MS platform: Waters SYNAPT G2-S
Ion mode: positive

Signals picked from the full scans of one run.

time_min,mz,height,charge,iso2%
4.04,449.178,1.4e3,-,-
4.04,258.170,1.2e3,-,-
4.04,151.076,1.0e3,-,-
4.04,247.133,9.0e2,-,-
4.04,297.167,6.2e2,-,-
4.04,280.095,5.7e2,-,-
4.04,458.171,4.6e2,-,-
4.04,145.102,4.0e2,-,-
4.04,181.086,3.6e2,-,-
4.07,165.055,2.0e3,-,-
4.07,207.065,1.3e3,-,-
4.07,463.086,1.2e3,-,-
4.07,137.097,1.2e3,-,-
4.07,165.091,1.0e3,-,-
4.07,267.121,1.0e3,-,-
4.07,349.125,7.7e2,-,-
4.07,187.132,6.5e2,-,-
4.07,249.112,6.4e2,-,-
4.07,206.117,6.2e2,-,-
4.07,191.107,5.4e2,-,-
4.07,239.059,5.4e2,-,-
4.07,169.123,4.6e2,-,-
4.07,181.123,4.5e2,-,-
4.07,119.086,4.5e2,-,-
4.07,109.101,4.4e2,-,-
4.07,223.133,3.7e2,-,-
4.07,251.126,3.7e2,-,-
4.07,312.124,3.6e2,-,-
4.08,347.113,2.4e3,-,-
4.08,287.055,4.2e2,-,-
4.10,459.092,1.5e3,1,-
4.10,485.118,9.2e2,1,-
4.10,270.170,8.4e2,-,-
4.10,261.112,7.9e2,-,-
4.10,243.101,6.3e2,-,-
4.10,252.160,6.3e2,-,-
4.10,460.217,5.7e2,-,-
4.12,177.164,1.1e3,-,-
4.12,411.198,1.0e3,-,-
4.12,309.087,9.7e2,-,-
4.12,793.442,7.6e2,2,-
4.12,283.061,7.2e2,-,-
4.12,220.170,5.2e2,-,-
4.12,293.137,4.5e2,-,-
4.14,325.151,7.2e3,1,-
4.14,308.147,2.9e3,-,-
4.14,229.122,1.9e3,-,-
4.14,231.076,1.3e3,-,-
4.14,307.140,7.2e2,-,-
4.14,171.149,3.8e2,-,-
4.14,220.109,3.7e2,-,-
4.14,336.021,3.4e2,-,-
4.15,240.160,1.3e3,-,-
4.15,195.138,1.3e3,-,-
4.15,280.152,7.2e2,-,-
4.15,165.127,5.2e2,-,-
4.15,147.117,4.0e2,-,-
4.15,411.164,4.0e2,-,-
4.15,175.112,4.0e2,-,-
4.17,268.155,1.0e3,-,-
4.17,250.144,6.8e2,-,-
4.17,196.954,5.3e2,-,-
4.17,407.088,5.3e2,-,-
4.19,372.238,4.3e3,1,4
4.19,151.112,9.0e2,-,-
4.19,251.162,6.4e2,-,-
4.19,290.137,6.4e2,-,-
4.19,299.103,3.9e2,-,-
4.19,222.149,3.6e2,-,-
4.20,175.148,6.2e2,-,-
4.24,173.133,1.5e3,1,-
4.24,240.102,1.4e3,1,-
4.24,152.108,5.3e2,-,-
4.24,224.128,5.2e2,-,-
4.26,133.102,1.0e3,-,-
4.26,334.204,4.2e2,-,-
4.26,131.086,4.2e2,-,-
4.26,385.183,4.1e2,-,-
4.27,407.167,4.1e3,1,-
4.27,191.144,3.6e3,1,-
4.27,485.191,2.8e3,1,-
4.27,309.160,2.5e3,1,-
4.27,367.176,1.3e3,1,-
4.27,209.154,1.2e3,-,-
4.27,423.138,1.1e3,-,-
4.27,394.222,8.0e2,-,-
4.27,135.081,6.4e2,-,-
4.27,109.065,5.8e2,-,-
4.27,149.096,3.9e2,-,-
4.29,130.050,4.9e2,-,-
4.29,293.137,4.6e2,-,-
4.29,231.137,4.2e2,-,-
4.31,308.147,2.6e3,-,-
4.31,237.147,1.1e3,1,-
4.31,137.133,5.9e2,-,-
4.31,344.152,4.0e2,-,-
4.34,167.107,8.7e2,-,-
4.34,207.101,6.3e2,-,-
4.34,264.122,6.2e2,-,-
4.34,151.112,6.0e2,-,-
4.34,193.123,4.0e2,-,-
4.34,181.122,4.0e2,-,-
4.34,328.211,3.4e2,-,-
4.35,268.155,1.1e3,-,-
4.35,299.127,1.1e3,-,-
4.35,379.138,7.2e2,-,-
4.35,281.118,6.8e2,-,-
4.35,286.106,6.1e2,-,-
4.35,266.139,5.9e2,-,-
4.35,177.127,3.4e2,-,-
4.37,250.144,5.8e2,-,-
4.37,290.136,5.2e2,-,-
4.37,163.077,3.9e2,-,-
4.39,275.092,4.7e3,1,-
4.39,451.123,1.8e3,1,-
4.39,259.097,1.5e3,-,-
4.39,149.060,1.0e3,-,-
4.39,336.025,8.9e2,-,-
4.39,473.106,7.9e2,-,-
4.39,205.123,6.4e2,-,-
4.39,272.064,5.9e2,-,-
4.39,107.049,5.7e2,-,-
4.39,372.969,3.8e2,-,-
4.40,299.055,6.3e3,1,3
4.40,475.087,5.7e2,-,-
4.40,435.129,4.6e2,-,-
4.42,183.101,3.7e2,-,-
4.42,321.038,3.4e2,-,-
4.44,165.092,3.8e2,-,-
4.46,277.047,4.5e3,1,-
4.46,325.212,3.8e3,1,-
4.46,372.238,1.9e3,-,-
4.46,227.070,1.2e3,-,-
4.46,239.059,1.1e3,-,-
4.46,339.018,1.1e3,-,-
4.46,147.010,7.5e2,-,-
4.46,188.107,6.0e2,-,-
4.46,357.004,5.7e2,-,-
4.46,237.056,5.5e2,-,-
4.46,151.075,4.4e2,-,-
4.46,311.196,4.1e2,-,-
4.46,181.065,3.9e2,-,-
4.46,223.095,3.8e2,-,-
4.46,299.093,3.8e2,-,-
4.46,152.062,3.5e2,-,-
4.47,413.144,1.2e3,-,-
4.47,458.201,1.2e3,-,-
4.47,364.139,1.1e3,1,-
4.47,265.142,1.0e3,-,-
4.47,156.015,8.2e2,-,-
4.47,236.111,6.8e2,-,-
4.47,409.023,6.0e2,-,-
4.47,322.127,5.9e2,-,-
4.47,463.156,5.0e2,-,-
4.47,173.083,3.7e2,-,-
4.47,479.125,3.5e2,-,-
4.49,412.142,5.1e3,1,9
4.49,390.122,1.3e3,1,-
4.49,396.110,8.7e2,1,-
4.49,197.062,6.5e2,-,-
4.49,272.063,4.4e2,-,-
4.49,307.164,3.7e2,-,-
4.49,334.165,3.6e2,-,-
4.51,351.017,2.9e3,1,-
4.51,123.044,7.2e2,-,-
4.51,163.040,6.7e2,-,-
4.51,304.116,6.3e2,-,-
4.52,353.067,7.4e2,-,-
4.52,345.189,5.8e2,-,-
4.52,195.102,3.4e2,-,-
4.54,372.972,3.8e2,-,-
4.54,235.133,3.4e2,-,-
4.56,232.181,1.1e3,-,-
4.56,276.170,4.6e2,-,-
4.56,171.149,3.9e2,-,-
4.58,406.186,2.2e3,1,-
4.58,226.144,1.8e3,1,-
4.58,266.137,1.0e3,-,-
4.58,109.102,4.3e2,-,-
4.58,390.155,4.3e2,-,-
4.58,293.042,4.0e2,-,-
4.58,209.118,4.0e2,-,-
4.58,232.990,3.4e2,-,-
4.62,150.092,1.8e3,-,-
4.62,168.102,5.0e2,-,-
4.64,461.106,6.8e2,-,-
4.66,285.076,4.4e3,1,-
4.66,483.088,3.7e2,-,-
4.67,269.081,6.7e3,1,-
4.67,467.095,9.9e2,1,-
4.67,193.159,6.9e2,-,-
4.67,409.182,6.6e2,-,-
4.69,447.091,1.1e3,1,-
4.69,175.148,7.0e2,-,-
4.69,399.162,6.5e2,-,-
4.69,236.129,5.5e2,-,-
4.69,165.127,3.8e2,-,-
4.71,271.060,2.5e3,-,-
4.71,360.147,6.9e2,-,-
4.71,304.116,6.7e2,-,-
